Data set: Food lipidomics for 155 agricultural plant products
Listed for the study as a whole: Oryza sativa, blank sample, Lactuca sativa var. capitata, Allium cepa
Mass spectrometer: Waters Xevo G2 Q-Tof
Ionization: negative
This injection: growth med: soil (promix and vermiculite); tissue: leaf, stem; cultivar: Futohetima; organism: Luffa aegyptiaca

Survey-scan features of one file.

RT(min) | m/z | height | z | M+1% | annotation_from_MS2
2.44 | 100.9339 | 1.8e3 | 1 | 15 |
2.45 | 799.4827 | 1.1e3 | - | - |
2.45 | 645.4161 | 6.7e3 | 1 | 39 |
2.47 | 195.8097 | 8.2e2 | - | - |
2.48 | 669.4540 | 8.2e2 | - | - |
2.48 | 178.8450 | 1.2e3 | - | - |
2.50 | 109.0418 | 9.1e2 | - | - |
2.53 | 158.9757 | 1.2e3 | - | - |
2.57 | 646.4267 | 1.2e3 | - | - |
2.57 | 635.3929 | 1.1e3 | - | - |
2.57 | 635.3856 | 1.2e3 | 1 | 49 |
2.58 | 669.4460 | 9.3e2 | - | - |
2.62 | 868.5110 | 1.1e3 | 1 | 46 |
2.63 | 851.5198 | 1.6e3 | - | - |
2.63 | 852.5203 | 1.5e3 | - | - |
2.64 | 867.5125 | 1.3e3 | - | - |
2.64 | 197.8088 | 1.3e3 | - | - |
2.65 | 221.8433 | 8.0e2 | - | - |
2.68 | 100.9338 | 1.7e3 | - | - |
2.69 | 279.2352 | 2.0e3 | - | - |
2.73 | 1003.5409 | 2.5e3 | 1 | 55 |
2.73 | 967.5655 | 5.6e3 | 1 | 57 |
2.73 | 951.5764 | 1.3e3 | 1 | 77 |
2.73 | 1030.5554 | 1.7e3 | 1 | 69 |
2.73 | 951.5657 | 1.6e3 | 1 | 64 |
2.74 | 997.5754 | 3.4e3 | 1 | 52 |
2.74 | 987.5434 | 1.4e3 | 1 | 46 |
2.74 | 1127.5492 | 9.3e2 | 1 | 65 |
2.74 | 1013.5704 | 4.1e3 | 1 | 77 |
2.75 | 949.5506 | 1.1e3 | 1 | 50 |
2.77 | 158.9723 | 8.7e2 | - | - |
2.79 | 967.5753 | 1.3e3 | - | - |
2.79 | 197.8090 | 1.0e3 | - | - |
2.80 | 831.4932 | 1.9e3 | 1 | 52 |
2.80 | 847.4912 | 9.3e2 | - | - |
2.81 | 760.4756 | 1.5e3 | - | - |
2.82 | 158.9756 | 1.4e3 | - | - |
2.86 | 669.4541 | 8.2e2 | - | - |
2.89 | 195.8120 | 9.0e2 | - | - |
2.90 | 997.5767 | 1.3e3 | - | - |
2.90 | 944.5920 | 8.8e2 | - | - |
2.91 | 857.5319 | 2.6e3 | 1 | 43 |
2.91 | 840.5374 | 9.4e2 | 1 | 62 |
2.92 | 856.5347 | 4.9e3 | 1 | 53 |
2.92 | 255.2348 | 1.8e3 | - | - |
2.92 | 176.8441 | 8.6e2 | - | - |
2.92 | 840.5481 | 8.6e2 | 1 | 67 |
2.96 | 903.4802 | 1.3e3 | - | - |
2.97 | 851.5166 | 1.2e4 | 1 | 68 |
2.97 | 805.5111 | 7.3e3 | 1 | 48 |
2.97 | 841.4895 | 4.3e3 | 1 | 43 |
2.97 | 868.5056 | 4.1e3 | 1 | 53 |
2.97 | 965.4967 | 1.6e3 | - | - |
2.99 | 835.5220 | 1.2e4 | 1 | 46 |
2.99 | 789.5152 | 3.5e3 | 1 | 60 |
2.99 | 787.5003 | 3.2e3 | 1 | 63 |
2.99 | 825.4904 | 2.7e3 | 1 | 43 |
2.99 | 949.4922 | 1.0e3 | 1 | 74 |
2.99 | 513.3053 | 9.5e2 | - | - |
2.99 | 838.5216 | 8.2e2 | - | - |
3.02 | 617.4061 | 2.3e4 | 1 | 37 |
3.02 | 833.5048 | 1.4e3 | 1 | 40 |
3.04 | 607.3774 | 2.4e3 | 1 | 46 |
3.08 | 946.5927 | 1.3e3 | 1 | 35 |
3.08 | 842.5540 | 9.8e2 | - | - |
3.08 | 945.5770 | 9.0e2 | - | - |
3.08 | 605.4113 | 9.0e2 | - | - |
3.08 | 109.0407 | 8.2e2 | - | - |
3.08 | 823.4704 | 1.1e3 | - | - |
3.09 | 858.5521 | 6.6e3 | 1 | 50 |
3.14 | 825.4922 | 1.1e3 | - | - |
3.15 | 609.3930 | 2.5e3 | 1 | 46 |
3.15 | 853.5229 | 8.3e2 | - | - |
3.15 | 619.4218 | 1.1e4 | 1 | 44 |
3.15 | 734.4772 | 1.4e3 | 1 | 71 |
3.15 | 836.5234 | 1.0e3 | - | - |
3.19 | 195.8134 | 9.0e2 | - | - |
3.22 | 837.4824 | 1.1e5 | 1 | 52 |
3.22 | 935.4486 | 1.5e3 | 1 | 53 |
3.22 | 818.5471 | 8.0e2 | - | - |
3.24 | 834.5504 | 8.6e3 | 1 | 57 |
3.24 | 853.4881 | 4.0e3 | 1 | 57 |
3.24 | 607.4276 | 1.9e3 | - | - |
3.24 | 787.4676 | 1.2e3 | - | - |
3.26 | 953.5438 | 4.8e3 | 1 | 44 |
3.26 | 763.4518 | 1.5e3 | - | - |
3.26 | 818.5563 | 1.1e3 | - | - |
3.28 | 619.4217 | 2.1e4 | 1 | 35 |
3.28 | 609.3932 | 3.7e3 | 1 | 34 |
3.28 | 763.4646 | 1.7e3 | - | - |
3.28 | 943.5182 | 8.9e2 | - | - |
3.31 | 813.4847 | 3.3e3 | 1 | 54 |
3.33 | 736.4935 | 3.3e3 | 1 | 48 |
3.33 | 158.9761 | 1.1e3 | - | - |
3.34 | 814.4963 | 1.5e3 | - | - |
3.34 | 765.4726 | 5.2e3 | 1 | 41 |
3.34 | 867.5424 | 1.6e3 | - | - |
3.35 | 884.5288 | 9.1e2 | - | - |
3.35 | 178.8402 | 1.2e3 | - | - |
3.36 | 283.2644 | 1.9e3 | - | - |
3.36 | 851.5539 | 1.5e3 | 1 | 39 |
3.36 | 868.5429 | 1.0e3 | - | - |
3.36 | 633.4373 | 8.3e2 | - | - |
3.36 | 824.5439 | 8.2e2 | 1 | 53 |
3.36 | 621.4377 | 5.7e3 | 1 | 39 |
3.37 | 611.4097 | 8.8e2 | - | - |
3.37 | 197.8073 | 8.2e2 | - | - |
3.38 | 801.4838 | 3.0e3 | - | - |
3.38 | 921.5566 | 8.0e2 | - | - |
3.40 | 839.5001 | 3.0e4 | 1 | 47 |
3.40 | 967.5629 | 7.2e3 | 1 | 57 |
3.41 | 855.5050 | 7.3e3 | 1 | 49 | PI 36:5, C45H77O13P [M-H]-
3.45 | 814.4829 | 1.4e3 | - | - |
3.45 | 813.4835 | 3.0e3 | 1 | 50 |
3.46 | 827.4950 | 1.7e3 | 1 | 49 |
3.46 | 945.5300 | 1.0e3 | - | - |
3.46 | 109.0403 | 8.0e2 | - | - |
3.46 | 955.5640 | 3.1e3 | 1 | 55 |
3.46 | 816.5440 | 2.0e3 | - | - |
3.47 | 998.5606 | 1.1e3 | - | - |
3.47 | 669.4524 | 8.2e2 | - | - |
3.47 | 730.5064 | 1.0e3 | - | - |
3.47 | 176.8440 | 1.0e3 | - | - |
3.47 | 997.5550 | 8.5e2 | - | - |
3.47 | 808.5111 | 8.0e2 | 1 | 48 |
3.48 | 865.5160 | 4.3e3 | 1 | 53 |
3.48 | 738.5078 | 3.6e3 | 1 | 43 |
3.49 | 705.4489 | 7.7e3 | 1 | 46 |
3.51 | 815.4988 | 2.0e5 | 1 | 49 |
3.51 | 791.4949 | 4.2e3 | - | - |
3.51 | 971.5472 | 1.4e3 | 1 | 60 |
3.55 | 981.5791 | 2.9e5 | 1 | 57 |
3.55 | 831.5048 | 2.1e4 | 1 | 42 | PI 34:3, C43H77O13P [M-H]-
3.55 | 935.5744 | 1.8e4 | 1 | 54 |
3.55 | 998.5700 | 5.5e3 | 1 | 58 |
3.55 | 996.6020 | 4.6e3 | - | - |
3.55 | 834.5130 | 1.1e3 | - | - |
3.55 | 1097.5769 | 8.0e2 | - | - |
3.59 | 741.4714 | 4.0e4 | - | - |
3.59 | 841.5135 | 2.3e4 | - | - |
3.59 | 843.5210 | 4.6e3 | - | - |
3.59 | 844.5141 | 8.7e2 | - | - |
3.59 | 1583.9855 | 8.3e2 | - | - |
3.62 | 822.5298 | 3.8e4 | 1 | 49 | PC 36:6, C44H76NO8P [M+HCOO]-
3.62 | 957.5828 | 1.4e4 | - | - |
3.62 | 857.5184 | 3.5e3 | 1 | 49 |
3.65 | 743.4873 | 6.2e4 | 1 | 44 | PG 34:3, C40H73O10P [M-H]-
3.65 | 1487.9760 | 6.4e3 | 1 | 78 |
3.65 | 843.4137 | 2.1e3 | 1 | 40 |
3.68 | 817.5151 | 1.9e4 | 1 | 46 |
3.68 | 707.4672 | 1.8e4 | 1 | 44 | C40H68O8P-
3.68 | 763.5146 | 1.1e3 | 1 | 44 |
3.68 | 769.5066 | 9.5e2 | - | - |
3.68 | 669.4555 | 8.4e2 | - | - |
3.71 | 983.5945 | 1.8e4 | 1 | 59 |
3.71 | 855.5334 | 1.3e3 | - | - |
3.71 | 109.0414 | 9.3e2 | - | - |
3.74 | 681.4528 | 5.0e3 | 1 | 37 |
3.76 | 748.5131 | 2.6e3 | - | - |
3.76 | 158.9738 | 1.1e3 | - | - |
3.80 | 819.5262 | 1.1e6 | 1 | 48 |
3.80 | 759.5462 | 4.3e4 | 1 | 27 |
3.80 | 824.5464 | 2.0e4 | 1 | 43 | PC 36:5, C44H78NO8P [M+HCOO]-
3.80 | 1595.0548 | 1.9e4 | - | - |
3.80 | 773.5198 | 1.3e4 | 1 | 51 |
3.80 | 843.5283 | 6.9e3 | - | - |
3.80 | 835.5450 | 4.8e3 | - | - |
3.80 | 858.5384 | 3.9e3 | 1 | 62 |
3.80 | 1599.0687 | 3.7e3 | - | - |
3.80 | 933.5025 | 2.9e3 | - | - |
3.80 | 811.5018 | 1.3e3 | - | - |
3.80 | 821.4025 | 9.2e2 | - | - |
3.83 | 683.4661 | 2.1e4 | 1 | 42 | *OCC(COP(=O)(O)OC)O* with * = 2 chains, 34:3 in total, C38H69O8P [M-H]-
3.83 | 736.4938 | 2.0e4 | 1 | 43 | PE 36:5, C41H72NO8P [M-H]-
3.83 | 793.5159 | 2.0e4 | 1 | 41 | SQDG 32:0, C41H78O12S [M-H]-
3.83 | 844.5341 | 8.9e3 | 1 | 41 |
3.83 | 1511.0196 | 5.5e3 | - | - |
3.83 | 1460.0164 | 2.4e3 | - | - |
3.83 | 1010.6181 | 1.9e3 | - | - |
3.83 | 1522.0240 | 1.7e3 | - | - |
3.83 | 698.4780 | 1.0e3 | - | - |
3.86 | 959.5949 | 8.1e4 | 1 | 55 |
3.86 | 913.5902 | 5.9e3 | - | - |
3.86 | 709.4827 | 5.8e3 | 1 | 54 |
3.86 | 973.6093 | 2.5e3 | - | - |
3.86 | 976.5818 | 1.9e3 | - | - |
3.86 | 1598.0605 | 1.4e3 | - | - |
3.89 | 795.5266 | 3.0e4 | - | - |
3.89 | 719.4873 | 2.5e4 | - | - | PG 32:1, C38H73O10P [M-H]-
3.89 | 997.6086 | 8.3e3 | - | - |
3.89 | 798.5426 | 1.3e3 | - | - |
3.89 | 1467.0000 | 1.3e3 | - | - |
3.93 | 745.5031 | 6.7e4 | 1 | 47 | PG 34:2, C40H75O10P [M-H]-
3.93 | 1492.0097 | 8.9e3 | - | - |
3.93 | 985.6120 | 7.4e3 | - | - |
3.93 | 845.4267 | 1.4e3 | - | - |
3.96 | 800.5456 | 6.9e4 | 1 | 50 | PC 34:3, C42H78NO8P [M+HCOO]-
3.96 | 721.5033 | 4.5e4 | 1 | 42 | PG 32:0, C38H75O10P [M-H]-
3.96 | 833.5423 | 8.9e3 | - | - |
3.96 | 1501.0376 | 1.4e3 | - | - |
